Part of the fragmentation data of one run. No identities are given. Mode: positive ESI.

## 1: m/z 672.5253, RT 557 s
(89.060,227)  (133.084,126)  (133.095,135)  (177.110,104)  (309.185,123)  (394.897,104)
(459.286,169)  (555.664,95)  (566.292,104)  (602.778,114)  (610.286,98)  (656.497,114)
(670.420,98)  (672.531,1000)

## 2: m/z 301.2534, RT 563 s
(83.088,58)  (95.087,40)  (97.102,133)  (110.106,44)  (111.115,49)  (125.099,51)
(139.110,43)  (153.128,44)  (179.128,75)  (188.134,41)  (247.248,79)  (282.280,619)
(283.285,251)  (301.256,1000)

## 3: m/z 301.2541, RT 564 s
(83.086,116)  (114.092,39)  (125.134,39)  (135.117,34)  (153.132,35)  (174.035,36)
(188.136,59)  (247.242,74)  (248.246,38)  (256.125,40)  (266.262,54)  (282.281,1000)
(283.285,239)  (301.254,998)

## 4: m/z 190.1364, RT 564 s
(108.963,511)  (144.052,867)  (145.984,400)  (147.070,467)  (156.968,689)  (168.962,444)
(172.008,489)  (174.003,355)  (175.216,267)  (186.042,622)  (187.093,1000)  (188.117,400)

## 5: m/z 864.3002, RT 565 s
(301.254,1000)  (301.756,398)  (302.256,76)  (303.250,37)  (304.262,152)  (310.259,51)
(441.889,407)  (442.391,224)  (442.896,93)  (582.526,571)  (583.028,451)  (583.530,159)
(584.034,51)

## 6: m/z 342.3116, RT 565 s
(163.148,34)  (180.024,34)  (265.244,32)  (282.280,665)  (283.282,116)  (301.253,1000)
(301.757,283)  (302.258,68)  (310.257,67)  (310.773,30)

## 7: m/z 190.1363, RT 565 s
(121.100,974)  (121.976,526)  (125.997,421)  (139.988,421)  (146.933,526)  (150.102,1000)
(159.970,605)  (162.103,631)  (177.105,947)  (179.132,658)

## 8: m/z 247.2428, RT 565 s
(97.098,111)  (135.117,101)  (136.997,85)  (149.132,80)  (150.138,80)  (181.978,101)
(192.176,111)  (219.104,80)  (219.955,136)  (235.961,161)  (244.936,70)  (247.245,1000)

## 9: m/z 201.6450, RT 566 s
(156.976,186)  (158.947,178)  (170.121,349)  (178.846,310)  (179.131,1000)  (181.130,248)
(184.068,178)  (187.854,233)  (188.136,721)  (190.137,651)  (192.035,209)  (192.128,202)
(197.137,202)  (199.144,202)

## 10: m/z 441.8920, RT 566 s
(158.970,44)  (210.958,57)  (301.252,1000)  (301.753,177)  (310.247,103)  (320.227,49)
(325.297,55)  (334.210,54)  (381.090,50)  (423.210,62)  (424.218,54)  (427.304,64)
(428.304,68)  (441.898,179)

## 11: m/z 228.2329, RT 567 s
(128.063,349)  (145.958,395)  (159.014,244)  (159.967,256)  (163.906,279)  (175.041,337)
(181.975,256)  (184.985,244)  (185.951,256)  (188.043,302)  (199.192,267)  (204.966,465)
(213.060,256)  (228.229,1000)

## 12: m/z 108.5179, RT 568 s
(87.005,1000)  (91.957,163)  (96.007,529)  (97.011,231)  (98.014,923)  (99.013,365)

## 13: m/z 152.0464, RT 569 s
(128.014,95)  (129.954,150)  (133.963,159)  (135.098,55)  (140.983,105)  (146.994,136)
(152.047,1000)

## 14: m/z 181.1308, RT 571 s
(119.028,446)  (123.116,292)  (126.093,446)  (140.960,600)  (143.976,185)  (150.026,538)
(157.996,246)  (162.102,538)  (164.087,400)  (171.058,554)  (178.844,523)  (178.968,246)
(179.129,1000)  (179.198,215)

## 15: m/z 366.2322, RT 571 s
(102.969,91)  (123.039,104)  (211.102,140)  (216.085,95)  (275.008,127)  (299.979,113)
(320.221,177)  (338.236,1000)  (339.236,109)  (343.685,145)  (347.200,118)  (356.247,267)
(358.224,113)  (366.232,846)

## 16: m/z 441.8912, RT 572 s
(162.907,76)  (179.131,59)  (192.154,73)  (199.082,54)  (282.202,57)  (301.256,1000)
(301.754,551)  (302.258,179)  (321.790,60)  (322.262,55)  (338.202,62)  (399.221,76)
(421.230,47)  (441.893,516)

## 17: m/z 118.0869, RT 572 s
(115.964,73)  (118.087,1000)

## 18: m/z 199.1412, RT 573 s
(97.063,926)  (107.079,815)  (108.090,815)  (113.097,741)  (138.131,815)  (143.970,667)
(158.945,741)  (158.961,815)  (163.148,704)  (171.063,593)  (172.064,852)  (174.982,778)
(176.974,1000)

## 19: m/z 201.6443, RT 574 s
(117.043,270)  (137.966,527)  (153.020,270)  (156.979,500)  (167.040,297)  (169.851,284)
(178.820,608)  (179.130,1000)  (181.131,324)  (188.132,973)  (190.135,784)  (190.206,270)
(198.932,378)  (199.139,392)

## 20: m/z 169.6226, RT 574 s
(100.079,1000)  (110.063,566)  (111.081,900)  (128.149,600)  (153.134,866)

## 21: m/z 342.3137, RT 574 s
(102.094,63)  (114.063,67)  (125.098,65)  (190.020,61)  (239.051,59)  (247.243,82)
(265.251,130)  (268.127,65)  (282.281,614)  (283.278,70)  (301.254,1000)  (301.759,191)
(302.237,106)  (319.267,82)

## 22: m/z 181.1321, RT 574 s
(126.976,646)  (141.944,539)  (158.960,308)  (178.799,385)  (178.827,185)  (179.134,1000)

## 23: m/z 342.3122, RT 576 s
(149.130,116)  (150.124,92)  (161.988,85)  (167.149,120)  (238.113,88)  (282.187,85)
(282.281,937)  (283.283,194)  (287.238,144)  (301.255,1000)  (301.757,401)  (302.254,95)
(310.217,88)  (339.857,95)

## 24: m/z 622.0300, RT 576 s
(182.113,69)  (250.916,71)  (268.953,69)  (285.951,57)  (332.059,59)  (337.102,322)
(338.111,206)  (351.962,65)  (477.984,57)  (539.972,57)  (540.007,71)  (558.017,113)
(620.500,86)  (622.023,1000)

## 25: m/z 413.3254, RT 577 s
(82.028,83)  (229.039,65)  (299.259,70)  (300.684,62)  (339.225,104)  (344.850,78)
(356.229,62)  (370.883,70)  (374.176,70)  (383.063,102)  (387.235,60)  (388.987,57)
(389.907,70)  (413.326,1000)

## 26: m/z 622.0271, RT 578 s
(204.973,133)  (288.838,45)  (304.263,69)  (337.108,196)  (347.215,45)  (393.971,87)
(450.917,54)  (477.991,50)  (479.241,45)  (540.004,67)  (580.739,47)  (586.564,54)
(620.516,70)  (622.027,1000)

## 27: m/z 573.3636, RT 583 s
(111.043,114)  (183.175,106)  (187.098,615)  (241.218,1000)  (242.217,275)  (250.907,99)
(306.209,95)  (321.033,92)  (373.188,370)  (427.312,190)  (498.727,99)  (500.312,92)
(527.997,114)  (529.013,110)

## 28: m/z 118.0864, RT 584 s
(76.929,45)  (77.950,71)  (113.961,38)  (118.088,1000)

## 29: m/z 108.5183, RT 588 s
(87.004,1000)  (93.026,324)  (93.043,676)  (97.009,784)  (98.010,459)  (106.015,648)

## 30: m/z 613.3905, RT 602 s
(81.071,417)  (111.042,625)  (169.087,750)  (187.097,695)  (241.217,1000)  (242.230,375)
(254.077,375)  (300.871,389)  (381.050,417)  (427.302,403)  (491.367,417)  (572.818,528)
(593.976,333)  (595.821,333)

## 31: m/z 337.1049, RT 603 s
(121.076,154)  (123.115,77)  (133.862,73)  (242.915,110)  (251.139,84)  (274.941,88)
(294.251,128)  (312.250,95)  (313.211,110)  (314.206,84)  (314.924,106)  (333.865,103)
(335.190,388)  (337.105,1000)

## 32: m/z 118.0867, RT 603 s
(78.930,64)  (94.947,131)  (118.088,1000)

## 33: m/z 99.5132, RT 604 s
(88.000,210)  (88.493,173)  (90.509,228)  (94.377,86)  (97.009,494)  (99.513,1000)

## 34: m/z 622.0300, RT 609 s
(177.108,48)  (244.882,47)  (274.924,57)  (290.937,48)  (308.949,56)  (349.963,66)
(352.937,104)  (413.991,48)  (416.965,56)  (475.725,57)  (540.002,72)  (567.793,50)
(619.026,59)  (622.028,1000)

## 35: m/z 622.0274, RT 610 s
(80.946,35)  (248.009,31)  (255.045,38)  (285.948,37)  (289.943,39)  (292.901,34)
(349.948,37)  (355.859,41)  (415.978,80)  (459.714,35)  (488.782,49)  (540.009,106)
(558.013,41)  (622.028,1000)

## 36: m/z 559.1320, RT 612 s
(210.016,27)  (224.059,48)  (225.067,39)  (266.997,33)  (285.004,32)  (299.058,38)
(301.061,55)  (355.082,30)  (357.069,48)  (371.109,40)  (372.106,60)  (373.100,120)
(374.100,36)  (559.134,1000)

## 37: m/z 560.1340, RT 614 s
(224.062,148)  (229.026,92)  (275.902,85)  (299.089,85)  (306.281,103)  (355.769,81)
(374.099,89)  (403.266,122)  (437.126,103)  (475.507,122)  (493.027,85)  (538.989,103)
(551.857,111)  (560.129,1000)

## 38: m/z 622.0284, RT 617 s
(117.963,65)  (267.939,84)  (270.006,73)  (280.825,59)  (290.928,76)  (304.963,84)
(309.944,54)  (333.830,61)  (337.101,188)  (349.970,80)  (477.989,99)  (512.792,50)
(564.656,63)  (622.028,1000)

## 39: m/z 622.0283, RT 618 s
(133.030,37)  (184.073,48)  (245.930,61)  (247.935,40)  (248.960,48)  (253.178,53)
(269.935,42)  (337.107,160)  (408.772,48)  (501.292,53)  (533.668,40)  (569.050,43)
(620.364,40)  (622.033,1000)

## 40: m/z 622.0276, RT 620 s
(223.938,49)  (245.942,126)  (246.919,80)  (254.927,49)  (262.189,51)  (311.923,56)
(311.964,53)  (322.025,46)  (331.946,85)  (335.955,48)  (411.733,48)  (512.303,60)
(540.002,80)  (622.029,1000)

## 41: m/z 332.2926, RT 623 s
(105.039,74)  (149.061,312)  (173.128,62)  (179.064,68)  (240.264,60)  (271.159,54)
(285.858,54)  (288.866,65)  (289.975,65)  (290.872,40)  (291.850,43)  (308.901,145)
(315.143,74)  (332.296,1000)

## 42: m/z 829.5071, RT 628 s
(313.277,73)  (336.272,178)  (465.207,148)  (507.404,94)  (519.286,303)  (520.308,76)
(612.467,85)  (731.442,108)  (743.339,76)  (743.434,966)  (744.435,453)  (812.495,113)
(825.968,95)  (829.508,1000)

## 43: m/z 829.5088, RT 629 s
(116.066,84)  (334.243,68)  (335.256,127)  (336.257,117)  (507.402,80)  (519.285,84)
(612.470,97)  (743.434,948)  (744.435,400)  (745.444,81)  (746.462,68)  (811.501,88)
(812.499,103)  (829.506,1000)

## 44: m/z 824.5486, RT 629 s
(147.115,176)  (259.207,354)  (275.201,178)  (333.246,209)  (335.258,627)  (465.212,220)
(519.300,201)  (529.386,485)  (611.468,462)  (612.468,351)  (743.429,1000)  (744.427,226)
(822.012,184)  (824.557,337)

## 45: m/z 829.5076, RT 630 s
(243.085,66)  (269.172,59)  (335.260,120)  (465.210,138)  (495.131,66)  (519.299,62)
(743.434,1000)  (744.438,323)  (745.433,149)  (811.501,100)  (812.508,115)  (825.952,60)
(827.970,59)  (829.511,814)

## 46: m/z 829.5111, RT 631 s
(233.160,84)  (239.923,94)  (249.133,106)  (360.963,71)  (415.284,99)  (482.988,68)
(519.298,147)  (612.471,71)  (743.435,1000)  (744.432,157)  (811.487,86)  (812.516,76)
(825.966,301)  (829.513,630)

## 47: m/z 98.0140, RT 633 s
(82.066,355)  (88.003,1000)  (95.119,139)  (96.012,329)

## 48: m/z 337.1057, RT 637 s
(127.149,60)  (198.185,70)  (212.200,68)  (254.876,55)  (260.038,52)  (270.975,80)
(273.867,47)  (279.161,57)  (290.885,93)  (292.837,102)  (310.849,80)  (311.923,83)
(331.180,68)  (337.106,1000)

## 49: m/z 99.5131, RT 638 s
(74.936,420)  (88.005,307)  (96.011,261)  (97.011,1000)

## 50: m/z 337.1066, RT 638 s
(109.103,103)  (162.907,90)  (196.170,85)  (223.139,90)  (254.848,77)  (293.914,94)
(298.978,94)  (301.288,98)  (315.171,81)  (318.018,85)  (321.312,128)  (331.219,90)
(335.188,115)  (337.109,1000)

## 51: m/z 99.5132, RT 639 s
(84.946,203)  (88.004,772)  (97.010,1000)

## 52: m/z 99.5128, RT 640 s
(87.006,196)  (88.003,451)  (89.000,125)  (96.012,147)  (97.009,1000)

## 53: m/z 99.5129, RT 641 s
(79.000,295)  (88.003,582)  (96.014,202)  (97.009,1000)  (97.030,209)

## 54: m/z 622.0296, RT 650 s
(182.900,64)  (212.916,66)  (215.081,83)  (242.014,97)  (247.936,153)  (289.193,78)
(351.956,85)  (409.040,80)  (431.978,71)  (432.768,66)  (475.997,139)  (540.006,113)
(558.032,80)  (622.030,1000)

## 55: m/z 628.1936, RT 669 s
(223.065,691)  (225.043,282)  (226.044,125)  (285.011,347)  (297.086,158)  (299.062,570)
(355.077,411)  (356.068,209)  (359.029,180)  (371.102,1000)  (372.102,350)  (373.107,156)
(445.120,224)  (446.115,114)

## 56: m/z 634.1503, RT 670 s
(168.078,88)  (200.166,85)  (223.062,157)  (259.081,88)  (268.832,88)  (293.152,88)
(299.062,163)  (300.054,132)  (300.095,101)  (316.200,107)  (349.719,88)  (358.069,110)
(374.112,189)  (634.153,1000)

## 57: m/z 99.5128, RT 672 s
(87.504,163)  (88.003,419)  (88.505,145)  (92.947,105)  (97.009,901)  (97.514,180)
(99.513,1000)

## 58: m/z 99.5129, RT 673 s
(81.044,215)  (88.004,282)  (89.005,365)  (97.009,1000)  (98.006,431)

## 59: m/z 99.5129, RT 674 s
(79.000,212)  (88.003,687)  (89.000,273)  (97.011,1000)  (98.012,636)

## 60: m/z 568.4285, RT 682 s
(119.085,151)  (121.103,107)  (144.092,99)  (145.098,133)  (159.119,113)  (161.128,80)
(171.118,86)  (173.136,159)  (183.114,80)  (196.123,109)  (199.147,111)  (210.140,83)
(239.175,81)  (568.429,1000)

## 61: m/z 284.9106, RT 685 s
(81.069,409)  (84.085,300)  (160.972,291)  (214.988,391)  (220.867,382)  (233.878,527)
(251.872,464)  (251.910,446)  (261.894,1000)  (262.895,427)  (266.293,309)  (267.275,355)
(279.904,754)  (281.907,482)

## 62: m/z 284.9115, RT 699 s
(192.872,195)  (228.888,157)  (230.864,190)  (233.906,157)  (238.880,229)  (243.888,324)
(251.911,224)  (253.907,171)  (261.898,781)  (262.893,257)  (263.895,190)  (279.905,1000)
(281.899,162)  (283.291,181)

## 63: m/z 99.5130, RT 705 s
(75.948,207)  (82.068,178)  (88.006,837)  (89.002,148)  (92.952,215)  (96.009,200)
(97.012,1000)  (98.008,311)

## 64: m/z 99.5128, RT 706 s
(88.005,508)  (97.009,1000)  (98.009,375)

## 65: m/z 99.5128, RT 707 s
(97.012,1000)  (98.008,239)

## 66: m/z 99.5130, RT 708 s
(88.004,400)  (88.164,96)  (88.180,118)  (93.161,141)  (97.010,777)  (99.513,1000)

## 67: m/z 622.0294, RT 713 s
(149.966,60)  (162.917,62)  (174.979,64)  (243.941,81)  (245.946,91)  (269.932,70)
(281.179,66)  (285.815,101)  (287.021,93)  (352.946,50)  (455.973,72)  (477.983,62)
(540.001,93)  (622.031,1000)

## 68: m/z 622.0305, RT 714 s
(80.954,54)  (149.022,56)  (184.889,63)  (258.890,67)  (391.964,53)  (393.973,74)
(414.737,60)  (520.739,51)  (537.895,67)  (539.996,65)  (540.033,53)  (611.322,51)
(619.379,65)  (622.028,1000)

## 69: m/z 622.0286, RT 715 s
(184.891,96)  (232.917,50)  (245.934,52)  (246.920,76)  (327.973,48)  (413.985,83)
(415.996,50)  (461.015,50)  (477.985,65)  (516.692,48)  (554.950,50)  (597.843,52)
(604.488,76)  (622.030,1000)

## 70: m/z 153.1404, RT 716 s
(110.047,70)  (110.061,64)  (112.052,70)  (116.971,87)  (117.974,47)  (121.022,70)
(153.140,1000)

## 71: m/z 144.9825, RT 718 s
(117.962,68)  (121.967,1000)  (123.969,55)  (131.961,103)  (144.983,745)

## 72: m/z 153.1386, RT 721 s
(98.069,55)  (109.022,129)  (125.078,101)  (135.968,92)  (153.139,1000)

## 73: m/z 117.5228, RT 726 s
(76.932,1000)  (100.040,525)

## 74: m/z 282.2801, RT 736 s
(84.089,82)  (95.090,97)  (125.063,88)  (129.111,100)  (142.128,73)  (153.162,94)
(189.871,91)  (230.855,79)  (233.893,91)  (238.876,139)  (261.895,257)  (264.290,100)
(279.906,471)  (282.284,1000)

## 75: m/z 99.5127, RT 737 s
(88.005,210)  (88.997,85)  (97.011,1000)

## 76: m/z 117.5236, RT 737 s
(94.945,666)  (102.946,576)  (111.023,1000)

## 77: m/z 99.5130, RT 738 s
(88.003,1000)  (97.007,747)  (99.512,926)

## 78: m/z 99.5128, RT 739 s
(79.001,500)  (88.006,1000)  (89.003,828)  (96.995,328)  (97.009,948)  (98.011,586)

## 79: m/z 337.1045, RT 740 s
(79.054,75)  (135.117,62)  (184.884,54)  (290.880,57)  (335.188,44)  (337.103,1000)

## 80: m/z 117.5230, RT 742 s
(76.933,828)  (92.949,724)  (104.935,724)  (115.966,1000)

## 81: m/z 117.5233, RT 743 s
(74.936,1000)  (76.932,850)

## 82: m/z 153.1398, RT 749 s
(107.058,64)  (109.079,178)  (124.091,106)  (132.961,97)  (153.140,1000)

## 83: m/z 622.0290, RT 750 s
(90.978,115)  (190.906,90)  (246.920,58)  (269.945,96)  (284.812,85)  (301.088,60)
(310.804,58)  (393.973,115)  (416.973,122)  (428.728,79)  (583.169,58)  (618.944,60)
(620.373,87)  (622.028,1000)

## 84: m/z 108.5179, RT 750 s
(80.938,453)  (97.010,1000)  (106.019,566)

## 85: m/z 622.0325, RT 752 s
(167.935,56)  (208.903,72)  (208.952,56)  (245.942,128)  (291.938,56)  (311.019,58)
(351.966,85)  (358.937,58)  (372.866,68)  (495.429,85)  (602.891,64)  (605.480,66)
(619.361,66)  (622.029,1000)

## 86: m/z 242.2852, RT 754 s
(90.977,74)  (113.939,74)  (116.973,38)  (123.116,52)  (158.096,57)  (162.907,69)
(217.902,43)  (220.882,40)  (226.185,90)  (227.093,74)  (235.830,50)  (242.287,1000)

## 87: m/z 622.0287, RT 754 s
(190.901,141)  (246.987,50)  (254.927,50)  (284.908,64)  (286.942,57)  (329.962,55)
(351.961,59)  (390.775,75)  (407.953,50)  (423.204,48)  (487.667,48)  (539.998,59)
(577.850,59)  (622.031,1000)

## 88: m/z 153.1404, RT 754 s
(110.054,78)  (110.070,120)  (110.085,95)  (112.063,156)  (115.966,95)  (125.073,60)
(133.914,81)  (135.055,120)  (135.923,74)  (136.040,71)  (136.078,71)  (153.138,1000)

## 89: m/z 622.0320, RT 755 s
(181.066,64)  (190.903,158)  (245.948,62)  (284.817,147)  (302.832,71)  (313.274,58)
(331.945,62)  (452.727,73)  (455.969,60)  (476.000,71)  (529.855,66)  (572.604,68)
(620.400,85)  (622.030,1000)

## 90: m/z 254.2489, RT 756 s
(83.087,194)  (97.101,80)  (135.120,109)  (135.978,174)  (169.157,80)  (195.190,119)
(197.155,234)  (207.135,95)  (210.089,99)  (212.230,139)  (213.240,109)  (219.209,139)
(251.912,134)  (254.251,1000)

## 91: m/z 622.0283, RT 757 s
(181.963,69)  (187.150,87)  (190.901,87)  (246.920,69)  (284.789,76)  (290.838,76)
(304.705,76)  (333.949,76)  (455.986,132)  (540.004,119)  (558.016,87)  (619.368,95)
(619.400,84)  (622.029,1000)

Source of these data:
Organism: Citrus sinensis
MS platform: maXis 4G
Preparation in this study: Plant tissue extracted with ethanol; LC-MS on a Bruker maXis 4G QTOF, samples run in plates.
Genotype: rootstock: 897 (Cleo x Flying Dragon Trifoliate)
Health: Survivor
Material: Leaf
Hlb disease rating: 1
Strain: Ruby Red
Data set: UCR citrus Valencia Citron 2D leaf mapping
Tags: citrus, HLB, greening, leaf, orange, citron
